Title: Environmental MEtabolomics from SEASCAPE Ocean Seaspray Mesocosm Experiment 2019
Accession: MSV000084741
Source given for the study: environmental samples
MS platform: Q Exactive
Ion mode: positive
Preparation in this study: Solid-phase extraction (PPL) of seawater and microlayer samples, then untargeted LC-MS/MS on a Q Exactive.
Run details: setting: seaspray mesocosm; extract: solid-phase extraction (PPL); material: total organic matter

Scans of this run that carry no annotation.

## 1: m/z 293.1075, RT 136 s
{"mz": [293.108, 276.124, 275.140, 275.103, 263.096, 262.089, 261.124, 261.081, 253.109, 252.080, 247.113, 235.055, 222.070, 206.118],
 "intensity": [100, 1, 3, 3, 48, 21, 1, 3, 1, 4, 2, 1, 10, 1]}

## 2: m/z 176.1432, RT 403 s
{"mz": [176.143, 120.081],
 "intensity": [40, 100]}

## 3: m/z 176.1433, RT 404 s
{"mz": [176.143, 120.081],
 "intensity": [40, 100]}

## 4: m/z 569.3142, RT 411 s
{"mz": [122.071],
 "intensity": [100]}

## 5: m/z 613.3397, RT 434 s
{"mz": [122.072],
 "intensity": [100]}

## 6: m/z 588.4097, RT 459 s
{"mz": [122.072],
 "intensity": [100]}

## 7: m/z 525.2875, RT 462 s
{"mz": [122.071],
 "intensity": [100]}

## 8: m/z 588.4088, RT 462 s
{"mz": [122.071],
 "intensity": [100]}

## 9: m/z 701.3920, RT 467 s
{"mz": [122.072],
 "intensity": [100]}

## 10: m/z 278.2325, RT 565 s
{"mz": [260.165, 260.129, 250.144, 246.113, 233.132, 232.133, 232.097, 218.118, 209.858, 190.121, 175.075, 117.070, 105.070, 91.054],
 "intensity": [59, 60, 32, 75, 100, 93, 29, 69, 32, 31, 41, 29, 32, 49]}

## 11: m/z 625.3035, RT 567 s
{"mz": [122.071],
 "intensity": [100]}

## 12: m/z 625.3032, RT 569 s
{"mz": [122.072],
 "intensity": [100]}

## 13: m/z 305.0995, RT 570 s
{"mz": [305.102, 287.164, 287.125, 259.170, 259.131, 247.133, 245.153, 245.115, 241.124, 203.107, 199.112, 187.112, 159.117, 157.101],
 "intensity": [100, 9, 7, 7, 9, 6, 7, 7, 6, 12, 6, 6, 6, 6]}

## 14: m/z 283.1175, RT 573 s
{"mz": [268.085, 255.134, 255.114, 241.119, 237.164, 237.128, 227.106, 223.150, 223.131, 223.111, 209.132, 195.116, 181.085, 149.023],
 "intensity": [51, 85, 55, 72, 57, 100, 48, 69, 52, 63, 55, 58, 46, 63]}

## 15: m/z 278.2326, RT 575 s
{"mz": [276.022, 263.073, 260.166, 260.131, 258.013, 246.114, 234.796, 233.134, 232.136, 218.120, 204.102, 190.122, 117.071, 103.874],
 "intensity": [45, 31, 37, 94, 50, 64, 26, 100, 60, 46, 41, 39, 30, 26]}

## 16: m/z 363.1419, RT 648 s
{"mz": [363.146, 345.168, 327.157, 317.179, 303.161, 299.164, 285.151, 271.170, 257.155, 257.119, 243.139, 243.102, 215.106, 171.113],
 "intensity": [100, 13, 9, 9, 9, 12, 7, 8, 7, 8, 8, 9, 10, 12]}

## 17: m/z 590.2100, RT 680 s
{"mz": [197.137, 196.133, 178.123, 137.116, 136.112, 119.085, 94.065, 93.070],
 "intensity": [12, 100, 6, 7, 80, 2, 2, 2]}

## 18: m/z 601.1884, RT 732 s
{"mz": [513.138, 347.111, 277.070, 193.049, 184.073, 149.023, 122.071],
 "intensity": [90, 55, 36, 100, 40, 64, 71]}

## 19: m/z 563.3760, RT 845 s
{"mz": [255.049, 184.074, 149.023],
 "intensity": [95, 100, 95]}

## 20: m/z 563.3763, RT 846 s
{"mz": [184.074],
 "intensity": [100]}

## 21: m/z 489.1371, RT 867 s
{"mz": [489.135, 391.174, 391.132, 373.089, 257.078, 255.048, 235.096, 193.050, 185.077, 184.073, 171.005, 157.047, 149.023, 104.109],
 "intensity": [83, 9, 7, 12, 100, 45, 43, 10, 14, 67, 29, 10, 69, 23]}

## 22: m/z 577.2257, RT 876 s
{"mz": [577.229, 506.339, 505.334, 462.146, 461.142, 393.115, 363.141, 351.180, 323.149, 257.078, 255.084, 227.052, 207.065, 149.023],
 "intensity": [51, 15, 100, 9, 59, 7, 12, 15, 6, 13, 8, 58, 7, 13]}

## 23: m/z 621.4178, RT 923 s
{"mz": [383.118, 337.131, 269.067, 217.087, 193.050, 184.074, 149.023],
 "intensity": [22, 28, 30, 31, 29, 34, 100]}

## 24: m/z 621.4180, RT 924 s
{"mz": [193.049, 184.074, 149.023],
 "intensity": [86, 89, 100]}

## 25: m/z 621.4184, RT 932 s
{"mz": [184.074],
 "intensity": [100]}

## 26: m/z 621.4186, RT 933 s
{"mz": [184.073, 149.024],
 "intensity": [100, 61]}

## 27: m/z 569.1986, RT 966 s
{"mz": [569.203, 454.119, 453.116, 404.177, 403.174, 403.136, 306.103, 305.100, 305.064, 287.089, 229.047, 207.065, 171.005, 149.023],
 "intensity": [69, 11, 52, 17, 100, 16, 11, 93, 44, 9, 4, 4, 14, 14]}

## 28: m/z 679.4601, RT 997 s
{"mz": [652.604, 642.849, 513.781, 394.223, 368.776, 184.073, 149.023],
 "intensity": [47, 48, 44, 48, 43, 100, 98]}

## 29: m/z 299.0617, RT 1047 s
{"mz": [281.190, 253.194, 239.179, 225.127, 211.147, 199.148, 197.131, 189.127, 171.116, 151.028, 150.026, 149.023, 119.085, 95.085],
 "intensity": [100, 61, 49, 51, 64, 55, 57, 61, 59, 62, 52, 98, 62, 56]}

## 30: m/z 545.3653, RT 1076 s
{"mz": [504.338, 503.320, 185.077, 184.074, 104.107],
 "intensity": [26, 100, 10, 39, 15]}

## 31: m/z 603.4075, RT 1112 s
{"mz": [562.384, 561.380, 561.293],
 "intensity": [29, 100, 12]}

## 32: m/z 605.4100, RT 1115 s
{"mz": [563.386, 562.385],
 "intensity": [100, 40]}

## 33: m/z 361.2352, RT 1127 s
{"mz": [361.235, 249.110],
 "intensity": [100, 2]}

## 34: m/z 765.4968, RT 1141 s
{"mz": [104.107],
 "intensity": [100]}

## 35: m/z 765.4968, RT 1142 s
{"mz": [677.841, 574.061, 540.908, 517.081, 389.251, 386.937, 373.985, 309.380, 201.966, 184.073, 141.095, 132.102, 104.107, 87.936],
 "intensity": [64, 48, 44, 51, 45, 45, 45, 41, 42, 77, 41, 82, 100, 42]}

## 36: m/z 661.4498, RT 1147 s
{"mz": [620.430, 619.428, 619.325, 184.073],
 "intensity": [36, 100, 16, 39]}

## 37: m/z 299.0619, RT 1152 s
{"mz": [284.122, 282.106, 281.193, 271.209, 271.150, 253.197, 253.159, 243.139, 239.143, 197.133, 133.102, 122.072, 107.086, 81.071],
 "intensity": [100, 69, 81, 49, 54, 62, 62, 51, 56, 62, 47, 79, 49, 56]}

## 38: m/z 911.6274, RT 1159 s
{"mz": [886.057, 685.617, 560.571, 184.073, 182.831, 104.107, 65.993],
 "intensity": [27, 29, 30, 100, 27, 70, 27]}

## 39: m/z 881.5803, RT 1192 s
{"mz": [643.774, 479.053, 390.423, 345.826, 291.329, 258.982, 188.915, 184.073, 132.102, 125.000, 112.978, 104.107, 86.096, 80.941],
 "intensity": [42, 39, 36, 39, 38, 35, 43, 100, 39, 36, 36, 85, 37, 39]}

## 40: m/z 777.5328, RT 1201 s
{"mz": [735.523, 604.255, 546.392, 520.376, 466.326, 448.314, 293.177, 200.129, 184.073, 162.113, 144.102, 104.107, 100.112, 91.054],
 "intensity": [41, 46, 48, 73, 42, 43, 41, 45, 88, 60, 100, 58, 92, 39]}

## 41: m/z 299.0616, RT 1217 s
{"mz": [284.157, 284.121, 281.191, 257.135, 253.197, 239.144, 225.128, 201.127, 197.132, 169.101, 122.072],
 "intensity": [74, 100, 63, 59, 59, 57, 59, 57, 59, 58, 77]}

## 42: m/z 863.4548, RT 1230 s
{"mz": [738.434, 737.428, 737.296, 694.435, 693.433, 693.311, 521.305, 396.227, 395.218, 393.248, 393.156, 365.158, 321.170, 184.073],
 "intensity": [34, 62, 23, 35, 66, 17, 32, 21, 100, 25, 19, 51, 21, 38]}

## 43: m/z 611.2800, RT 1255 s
{"mz": [593.287, 579.271, 561.258, 552.281, 551.273, 533.261, 532.243, 523.269, 517.250, 515.242, 505.254, 487.242, 478.239, 461.226],
 "intensity": [35, 14, 68, 37, 25, 100, 12, 15, 45, 12, 17, 40, 12, 14]}

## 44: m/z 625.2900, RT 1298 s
{"mz": [607.305, 593.289, 575.275, 566.295, 547.278, 547.193, 547.155, 546.258, 545.258, 537.279, 505.253, 501.231, 487.241, 461.226],
 "intensity": [7, 4, 25, 4, 100, 9, 5, 14, 7, 8, 5, 4, 5, 6]}

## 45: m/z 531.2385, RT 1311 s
{"mz": [531.239, 516.214, 513.242, 504.257, 503.245, 487.249, 486.248, 485.234, 460.266, 459.254, 458.247, 457.247, 444.231, 443.224],
 "intensity": [100, 1, 1, 1, 3, 1, 1, 1, 1, 7, 15, 1, 2, 2]}

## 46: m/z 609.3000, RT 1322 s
{"mz": [577.288, 549.276, 549.208, 549.171, 548.274, 547.271, 522.156, 507.131, 495.156, 494.160, 463.241, 462.234, 461.228, 460.230],
 "intensity": [3, 100, 8, 6, 14, 6, 3, 3, 16, 3, 9, 9, 5, 3]}

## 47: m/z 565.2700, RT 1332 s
{"mz": [565.274, 537.293, 537.213, 534.266, 506.258, 505.251, 505.192, 504.248, 503.258, 494.234, 481.260, 478.237, 477.227, 423.253],
 "intensity": [14, 73, 6, 4, 45, 100, 7, 14, 5, 10, 9, 9, 4, 6]}

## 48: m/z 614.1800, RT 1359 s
{"mz": [422.993, 357.069, 305.019, 301.059, 300.064, 299.062, 287.008, 241.092, 240.098, 239.096, 169.053, 167.055, 93.054, 91.057],
 "intensity": [24, 30, 21, 53, 20, 25, 25, 39, 24, 29, 26, 37, 26, 100]}

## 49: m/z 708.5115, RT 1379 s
{"mz": [551.328, 498.378, 495.266, 495.205, 495.175, 472.364, 446.348, 439.203, 383.139, 328.082, 327.080, 236.149, 227.200, 144.101],
 "intensity": [18, 6, 100, 5, 4, 10, 4, 34, 6, 3, 3, 25, 9, 3]}

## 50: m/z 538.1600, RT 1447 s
{"mz": [361.026, 346.974, 345.977, 344.975, 301.059, 300.062, 299.062, 241.092, 239.095, 169.052, 168.056, 167.055, 149.045, 91.057],
 "intensity": [13, 31, 10, 11, 100, 37, 83, 8, 13, 15, 9, 64, 17, 28]}

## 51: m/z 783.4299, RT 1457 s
{"mz": [584.519, 555.221, 555.151, 453.291, 340.718, 329.028, 307.227, 288.997, 273.181, 270.986],
 "intensity": [2, 100, 8, 5, 2, 29, 2, 6, 20, 27]}

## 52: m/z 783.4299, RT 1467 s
{"mz": [555.240, 555.154, 555.112, 453.293, 329.028, 288.998, 273.180, 270.986, 198.966],
 "intensity": [100, 12, 6, 4, 30, 7, 25, 30, 3]}

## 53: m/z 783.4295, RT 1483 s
{"mz": [641.589, 555.239, 546.463, 526.952, 461.278, 428.377, 420.659, 366.210, 329.027, 288.996, 273.181, 270.987, 264.891, 246.012],
 "intensity": [4, 100, 4, 4, 4, 4, 4, 4, 25, 6, 16, 26, 4, 4]}

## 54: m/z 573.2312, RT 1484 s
{"mz": [573.231, 346.025, 345.022, 288.996, 272.983, 271.989, 270.986, 228.975, 210.965, 198.964],
 "intensity": [100, 1, 7, 4, 1, 2, 37, 1, 1, 4]}

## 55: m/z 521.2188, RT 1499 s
{"mz": [465.192, 447.182, 409.174, 391.157, 329.200, 311.189, 293.178, 270.007, 251.996, 246.989, 228.979, 210.967, 190.963, 172.952],
 "intensity": [25, 85, 7, 17, 54, 93, 12, 7, 6, 100, 92, 13, 79, 45]}

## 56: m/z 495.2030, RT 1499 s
{"mz": [457.195, 439.176, 421.166, 383.150, 365.144, 303.183, 303.016, 285.004, 251.995, 246.989, 228.978, 210.968, 190.963, 172.952],
 "intensity": [8, 59, 51, 19, 9, 13, 16, 9, 7, 80, 100, 18, 61, 42]}
